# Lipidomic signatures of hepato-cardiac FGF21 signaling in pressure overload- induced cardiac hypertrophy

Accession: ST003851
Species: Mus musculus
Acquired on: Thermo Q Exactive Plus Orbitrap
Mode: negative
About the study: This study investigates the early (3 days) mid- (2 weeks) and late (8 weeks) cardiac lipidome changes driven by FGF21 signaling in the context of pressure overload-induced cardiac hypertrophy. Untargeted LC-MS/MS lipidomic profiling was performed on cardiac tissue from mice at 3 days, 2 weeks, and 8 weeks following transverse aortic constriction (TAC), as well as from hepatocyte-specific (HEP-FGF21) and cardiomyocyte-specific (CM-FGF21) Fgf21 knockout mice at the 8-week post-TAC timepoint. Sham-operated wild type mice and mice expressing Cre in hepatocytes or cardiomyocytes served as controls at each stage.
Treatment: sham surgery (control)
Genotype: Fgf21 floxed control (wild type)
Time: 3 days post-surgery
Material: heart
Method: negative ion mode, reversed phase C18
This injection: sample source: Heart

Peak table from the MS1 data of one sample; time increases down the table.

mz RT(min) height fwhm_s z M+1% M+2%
212.910 0.14 2.4e5 23 - - -
202.856 0.43 2.3e5 15 - - -
202.856 0.49 2.4e5 3 - - -
297.869 0.51 1.7e5 8 - - -
173.044 0.55 7.6e4 11 - - -
185.081 0.59 1.5e5 8 - - -
227.092 0.59 1.5e5 6 - - -
187.977 0.59 1.4e5 6 - - -
454.927 0.59 9.9e4 7 - - -
235.000 0.59 8.0e4 11 - - -
229.108 0.59 7.7e4 11 - - -
215.092 0.59 7.2e4 8 - - -
155.070 0.59 7.2e4 6 - - -
477.018 0.59 7.0e4 7 - - -
199.097 0.59 6.9e4 9 - - -
388.937 0.62 3.1e5 7 - - -
206.972 0.62 3.0e5 9 - - -
173.081 0.62 2.6e5 7 - - -
178.977 0.62 2.3e5 9 - - -
276.954 0.62 2.2e5 5 - - -
231.931 0.62 2.1e5 10 - - -
211.097 0.62 1.7e5 6 - - -
175.968 0.62 1.6e5 7 - - -
309.905 0.62 1.5e5 12 - - -
171.946 0.62 1.5e5 10 - - -
220.887 0.62 1.4e5 11 - - -
161.934 0.62 1.4e5 6 - - -
174.030 0.62 1.3e5 6 - - -
202.928 0.62 8.5e4 6 - - -
276.961 0.62 8.0e4 5 - - -
169.086 0.62 7.0e4 12 - - -
162.892 0.65 3.3e5 8 - - -
297.878 0.65 3.1e5 12 - - -
159.893 0.65 2.3e5 7 - - -
156.894 0.65 1.8e5 6 - - -
228.853 0.65 1.7e5 5 - - -
164.894 0.65 1.4e5 16 - - -
263.917 0.65 1.3e5 7 - - -
299.876 0.65 1.3e5 15 - - -
201.940 0.65 1.1e5 15 - - -
243.906 0.65 1.0e5 6 - - -
183.855 0.65 7.3e4 36 - - -
188.887 0.65 7.0e4 15 - - -
203.940 0.65 6.4e4 11 - - -
287.904 0.67 3.2e5 36 1 26 -
160.891 0.67 2.1e5 12 - - -
161.893 0.67 1.3e5 12 - - -
190.887 0.67 1.2e5 14 - - -
158.892 0.67 1.0e5 16 - - -
202.939 0.67 9.4e4 19 - - -
198.941 0.67 8.7e4 10 - - -
502.917 0.67 7.5e4 7 - - -
184.889 0.67 7.0e4 9 - - -
306.910 0.69 2.5e5 13 - - -
229.861 0.69 1.7e5 37 - - -
253.145 0.69 1.1e5 7 - - -
209.154 0.69 6.7e4 7 - - -
256.906 0.70 2.6e5 7 - - -
421.886 0.70 1.7e5 21 1 41 32
204.939 0.70 1.5e5 15 - - -
199.864 0.70 1.1e5 18 - - -
163.896 0.70 7.5e4 16 - - -
420.890 0.70 7.0e4 12 - - -
159.893 0.71 1.8e5 7 - - -
260.899 0.71 1.6e5 21 - - -
324.898 0.71 1.2e5 25 - - -
263.917 0.71 1.1e5 7 - - -
214.050 0.71 7.8e4 4 - - -
311.223 0.73 8.8e4 4 - - -
223.170 0.73 8.6e4 6 - - -
409.097 0.73 7.4e4 4 - - -
243.160 0.73 7.0e4 10 - - -
173.117 0.73 7.0e4 8 - - -
407.157 0.75 3.1e5 5 - - -
265.148 0.75 1.9e5 6 1 14 -
339.055 0.75 1.7e5 4 - - -
376.099 0.75 1.6e5 4 - - -
422.104 0.75 9.6e4 5 - - -
392.094 0.75 9.0e4 4 - - -
510.080 0.75 8.5e4 3 - - -
391.107 0.75 8.5e4 5 - - -
203.857 0.75 7.6e4 18 - - -
421.156 0.75 7.6e4 5 - - -
475.131 0.75 7.4e4 4 - - -
438.099 0.75 7.1e4 6 - - -
387.287 0.75 6.8e4 5 - - -
235.170 0.75 6.8e4 4 - - -
448.175 0.75 6.5e4 5 - - -
192.958 0.75 6.4e4 7 - - -
235.134 0.75 6.3e4 5 - - -
211.133 0.75 6.3e4 6 - - -
154.062 0.76 7.8e4 4 - - -
256.906 0.77 3.2e5 4 - - -
373.143 0.77 7.2e4 5 - - -
194.081 0.79 1.5e5 6 - - -
313.239 0.79 9.1e4 6 - - -
256.906 0.80 3.1e5 10 - - -
297.879 0.80 1.8e5 14 - - -
202.862 0.80 1.3e5 19 1 19 -
202.858 0.80 1.0e5 15 1 24 -
311.164 0.81 2.0e5 6 1 24 30
234.820 0.82 1.2e5 8 - - -
225.186 0.82 1.0e5 6 - - -
277.875 0.83 1.0e5 18 - - -
269.213 0.83 7.8e4 6 - - -
586.316 0.84 2.9e5 7 1 30 -
421.227 0.84 2.6e5 7 - - -
251.202 0.84 2.0e5 6 1 16 -
219.832 0.84 1.6e5 19 - - -
259.904 0.84 9.0e4 15 - - -
299.777 0.84 6.8e4 8 - - -
208.097 0.85 1.2e5 5 - - -
440.302 0.85 9.4e4 5 - - -
300.784 0.85 9.2e4 10 - - -
417.876 0.86 7.7e4 8 1 32 -
239.165 0.86 7.4e4 5 - - -
295.228 0.87 2.1e5 7 1 25 -
161.912 0.87 1.3e5 20 - - -
498.263 0.87 8.1e4 5 - - -
484.328 0.88 2.7e5 6 1 28 -
562.316 0.88 1.9e5 7 1 37 -
216.845 0.90 9.6e4 37 - - -
484.315 0.90 7.0e4 6 - - -
726.311 0.91 1.4e5 6 1 53 -
322.798 0.91 6.2e4 27 - - -
552.310 0.92 1.4e5 6 1 39 -
761.260 0.92 1.3e5 6 1 47 -
230.988 0.92 6.5e4 12 - - -
293.180 0.92 6.3e4 5 - - -
233.154 0.93 3.0e5 7 1 14 -
483.312 0.93 2.0e5 6 - - -
512.300 0.93 1.4e5 6 1 23 -
416.302 0.93 7.8e4 6 - - -
399.027 0.93 6.3e4 7 - - -
227.201 0.95 1.4e5 7 - - -
640.326 0.95 1.1e5 6 1 39 -
760.262 0.95 9.0e4 6 - - -
349.013 0.95 6.6e4 9 - - -
460.329 0.96 1.9e5 6 1 26 -
218.988 0.96 1.4e5 256 - - -
673.208 0.96 1.1e5 6 - - -
273.017 0.96 8.0e4 13 - - -
245.004 0.96 7.3e4 14 - - -
638.259 0.98 7.3e4 5 - - -
442.318 0.99 7.0e4 7 - - -
367.004 0.99 6.9e4 17 - - -
1043.612 0.99 6.7e4 5 - - -
527.015 0.99 6.6e4 15 - - -
286.996 0.99 6.6e4 13 - - -
271.228 1.00 1.9e5 8 - - -
253.217 1.00 1.5e5 6 - - -
256.955 1.00 8.2e4 50 - - -
334.824 1.00 7.0e4 14 - - -
351.009 1.01 1.1e5 13 - - -
371.015 1.01 8.6e4 14 - - -
678.310 1.02 1.5e5 8 1 40 -
650.283 1.02 1.0e5 7 - - -
212.997 1.02 8.7e4 6 - - -
177.902 1.02 7.6e4 43 - - -
504.310 1.03 2.6e5 8 1 24 -
526.295 1.03 2.2e5 10 1 26 -
712.262 1.03 1.3e5 7 - - -
323.014 1.03 1.1e5 10 - - -
301.956 1.03 9.7e4 12 - - -
556.326 1.03 7.7e4 5 - - -
303.233 1.03 7.2e4 6 - - -
636.231 1.03 7.0e4 5 - - -
429.037 1.03 6.5e4 8 - - -
297.244 1.04 2.3e5 7 1 21 -
1083.664 1.04 9.8e4 6 1 73 -
486.344 1.05 2.0e5 6 1 18 -
340.204 1.05 1.9e5 7 - - -
713.260 1.05 1.7e5 8 1 33 -
245.004 1.05 6.5e4 6 - - -
528.274 1.06 6.5e4 7 - - -
486.331 1.06 6.2e4 6 - - -
488.305 1.08 7.6e4 7 - - -
526.315 1.09 2.1e5 7 1 35 -
514.320 1.09 1.1e5 8 - - -
485.328 1.10 1.9e5 7 - - -
456.834 1.10 7.4e4 26 - - -
249.150 1.11 1.4e5 6 - - -
250.145 1.11 1.0e5 5 - - -
230.988 1.11 6.9e4 5 - - -
197.856 1.13 8.3e4 11 - - -
417.876 1.13 7.5e4 9 - - -
552.332 1.13 7.2e4 7 - - -
401.881 1.14 1.9e5 26 - - -
202.858 1.17 6.7e4 5 - - -
222.884 1.18 1.1e5 3 - - -
402.882 1.19 7.1e4 28 - - -
358.848 1.21 6.3e4 24 - - -
307.908 1.22 1.5e5 13 - - -
712.406 1.22 9.7e4 7 - - -
212.997 1.22 9.0e4 6 - - -
257.005 1.22 7.1e4 14 - - -
208.984 1.22 6.6e4 16 - - -
274.145 1.23 2.3e5 6 1 20 -
291.007 1.23 1.3e5 11 - - -
392.839 1.23 1.2e5 7 - - -
209.004 1.23 1.1e5 13 - - -
273.017 1.23 9.7e4 11 - - -
433.012 1.23 8.5e4 17 - - -
561.038 1.23 7.4e4 6 - - -
331.003 1.23 7.3e4 12 - - -
959.611 1.23 6.5e4 4 - - -
670.289 1.24 1.5e5 7 - - -
314.861 1.24 1.2e5 12 - - -
340.860 1.24 9.5e4 9 - - -
415.021 1.24 9.1e4 14 - - -
405.017 1.24 8.3e4 12 - - -
365.025 1.24 7.8e4 5 - - -
515.015 1.24 7.1e4 13 - - -
212.997 1.24 7.0e4 4 - - -
185.002 1.24 6.5e4 13 - - -
391.003 1.24 6.3e4 15 - - -
624.352 1.25 2.7e5 12 1 41 -
343.853 1.25 1.6e5 9 - - -
530.303 1.25 1.4e5 7 1 33 -
792.184 1.25 1.2e5 8 1 42 -
447.028 1.25 7.8e4 13 - - -
485.025 1.25 6.8e4 14 - - -
451.039 1.25 6.6e4 7 - - -
480.301 1.26 2.2e5 6 1 33 -
321.220 1.26 1.8e5 14 - - -
608.319 1.26 1.6e5 6 1 35 -
226.994 1.26 1.3e5 14 - - -
791.186 1.26 1.2e5 8 - - -
262.995 1.26 1.1e5 13 - - -
557.321 1.26 1.0e5 7 - - -
401.006 1.26 9.7e4 11 - - -
333.019 1.26 9.6e4 14 - - -
245.004 1.26 9.3e4 5 - - -
643.254 1.26 9.0e4 7 1 38 -
223.019 1.26 8.7e4 11 - - -
460.284 1.26 8.7e4 6 - - -
437.024 1.26 8.4e4 9 - - -
469.030 1.26 8.2e4 10 - - -
305.023 1.26 7.9e4 7 - - -
229.009 1.26 7.8e4 16 - - -
238.995 1.26 7.3e4 23 - - -
230.988 1.26 7.2e4 5 - - -
278.990 1.26 6.6e4 6 - - -
369.036 1.26 6.4e4 14 - - -
199.001 1.26 6.3e4 11 - - -
224.998 1.26 6.2e4 13 - - -
444.334 1.27 2.9e5 7 1 29 -
264.161 1.27 1.9e5 7 - - -
241.010 1.27 1.4e5 10 - - -
152.996 1.27 1.3e5 12 - - -
355.020 1.27 1.0e5 13 - - -
337.030 1.27 9.1e4 10 - - -
287.013 1.27 7.8e4 9 - - -
423.008 1.27 7.2e4 9 - - -
579.028 1.27 6.8e4 18 - - -
481.030 1.27 6.5e4 14 - - -
171.006 1.27 6.5e4 12 - - -
267.006 1.29 8.0e4 7 - - -
450.360 1.29 7.7e4 12 - - -
173.002 1.29 7.4e4 13 - - -
419.033 1.29 6.8e4 11 - - -
187.977 1.29 6.6e4 9 - - -
1061.680 1.30 1.0e5 7 1 60 -
202.993 1.30 9.9e4 32 - - -
947.611 1.30 9.9e4 3 - - -
471.351 1.30 7.9e4 10 - - -
506.325 1.30 7.8e4 10 - - -
483.045 1.30 7.4e4 7 - - -
164.996 1.30 7.4e4 14 - - -
463.023 1.30 6.7e4 29 - - -
289.012 1.30 6.6e4 16 - - -
215.013 1.30 6.5e4 17 - - -
281.006 1.30 6.5e4 16 - - -
397.031 1.30 6.3e4 14 - - -
295.228 1.31 9.3e4 6 - - -
349.014 1.31 8.9e4 15 - - -
387.027 1.31 8.7e4 11 - - -
298.866 1.31 7.4e4 9 - - -
529.031 1.31 7.0e4 11 - - -
358.848 1.32 9.1e4 10 - - -
308.998 1.32 8.4e4 11 - - -
188.092 1.32 7.9e4 8 - - -
519.027 1.32 7.3e4 16 - - -
194.988 1.33 1.1e5 17 - - -
301.956 1.33 8.8e4 6 - - -
536.300 1.33 8.4e4 12 - - -
479.034 1.33 7.0e4 11 - - -
469.333 1.33 6.6e4 6 - - -
282.252 1.33 6.2e4 6 - - -
470.349 1.34 3.3e5 6 - - -
230.988 1.34 7.7e4 4 - - -
245.004 1.34 7.0e4 6 - - -
336.993 1.35 6.3e4 16 - - -
281.249 1.37 2.5e5 7 - - -
592.363 1.38 1.4e5 13 1 31 -
479.298 1.38 1.3e5 7 - - -
450.360 1.41 1.7e5 6 1 21 -
584.358 1.41 1.4e5 8 - - -
390.269 1.41 1.1e5 7 - - -
277.875 1.41 6.9e4 26 - - -
401.881 1.42 1.6e5 26 - - -
524.336 1.43 2.8e5 7 1 23 -
684.410 1.43 1.6e5 7 1 36 -
562.316 1.43 8.0e4 13 - - -
230.988 1.45 6.8e4 3 - - -
260.899 1.48 1.2e5 25 - - -
219.832 1.50 1.1e5 26 - - -
526.352 1.51 2.8e5 7 1 28 -
161.912 1.55 1.3e5 26 - - -
259.904 1.58 7.6e4 14 - - -
466.294 1.59 8.3e4 6 - - -
300.784 1.59 7.2e4 20 - - -
234.820 1.59 7.1e4 17 - - -
256.906 1.64 2.3e5 26 - - -
430.146 1.64 6.2e4 6 - - -
401.143 1.65 2.2e5 6 1 21 -
202.862 1.69 9.7e4 25 - - -
198.874 1.69 8.8e4 3 - - -
417.876 1.70 7.7e4 24 - - -
197.856 1.71 7.9e4 25 - - -
242.906 1.71 7.8e4 25 - - -
402.882 1.72 6.9e4 4 - - -
217.878 1.72 6.3e4 10 - - -
377.143 1.73 2.3e5 7 1 20 -
230.988 1.73 7.4e4 3 - - -
456.833 1.73 7.3e4 26 - - -
349.817 1.73 6.9e4 27 - - -
359.846 1.75 1.2e5 31 - - -
215.845 1.76 3.4e5 40 - - -
547.022 1.76 6.5e4 24 - - -
406.146 1.77 2.1e5 6 - - -
230.988 1.77 6.9e4 12 - - -
565.049 1.77 6.5e4 25 - - -
245.004 1.77 6.3e4 14 - - -
497.025 1.77 6.3e4 27 - - -
719.294 1.77 6.3e4 6 - - -
212.997 1.78 8.0e4 4 - - -
335.014 1.78 7.4e4 12 - - -
636.350 1.79 1.2e5 8 1 33 -
392.838 1.79 1.0e5 10 - - -
551.034 1.79 7.9e4 14 - - -
257.005 1.79 7.8e4 27 - - -
682.340 1.80 2.4e5 8 1 39 -
508.331 1.80 1.5e5 6 1 47 -
820.215 1.80 1.4e5 8 1 42 -
819.217 1.80 1.1e5 9 - - -
180.991 1.80 7.6e4 14 - - -
353.005 1.80 7.6e4 25 - - -
671.286 1.80 6.6e4 8 - - -
640.293 1.80 6.2e4 5 - - -
367.021 1.80 6.2e4 12 - - -
341.858 1.81 2.9e5 15 - - -
332.827 1.81 1.5e5 28 - - -
558.334 1.81 1.3e5 7 - - -
472.365 1.81 1.2e5 8 1 33 -
283.265 1.81 9.6e4 7 - - -
437.023 1.81 9.0e4 15 - - -
698.321 1.81 7.8e4 7 - - -
421.012 1.81 7.5e4 12 - - -
585.352 1.81 7.3e4 6 - - -
716.294 1.82 3.2e5 8 - - -
699.336 1.82 6.5e4 4 - - -
652.384 1.83 2.1e5 13 1 37 -
389.006 1.83 7.3e4 26 - - -
301.012 1.83 7.2e4 30 - - -
301.956 1.84 8.4e4 13 - - -
228.993 1.84 7.7e4 8 - - -
298.866 1.84 6.4e4 9 - - -
349.014 1.84 6.4e4 23 - - -
212.997 1.85 6.7e4 3 - - -
456.162 1.87 2.5e5 6 - - -
402.882 1.87 7.2e4 8 - - -
594.378 1.88 2.4e5 8 1 33 -
219.832 1.88 9.4e4 10 - - -
277.875 1.88 6.3e4 8 - - -
564.332 1.90 2.0e5 11 1 24 -
570.139 1.90 1.2e5 6 1 44 -
212.997 1.90 7.8e4 4 - - -
283.782 1.90 6.2e4 7 - - -
401.881 1.91 2.2e5 8 - - -
305.003 1.91 7.6e4 40 - - -
457.165 1.91 7.6e4 6 - - -
417.876 1.91 6.8e4 7 - - -
472.156 1.93 9.8e4 6 - - -
197.856 1.93 7.2e4 8 - - -
327.128 1.93 6.8e4 5 - - -
291.008 1.99 1.2e5 26 - - -
156.980 2.00 2.4e5 24 - - -
212.997 2.00 9.7e4 13 - - -
154.991 2.00 6.3e4 24 - - -
667.533 2.01 1.9e5 5 1 34 -
321.018 2.01 7.5e4 18 - - -
230.988 2.01 7.3e4 5 - - -
417.017 2.01 6.7e4 10 - - -
245.004 2.01 6.5e4 3 - - -
358.996 2.01 6.2e4 17 - - -
159.978 2.02 1.9e5 15 - - -
351.009 2.02 1.2e5 26 - - -
415.022 2.02 9.8e4 15 - - -
383.016 2.02 9.4e4 10 - - -
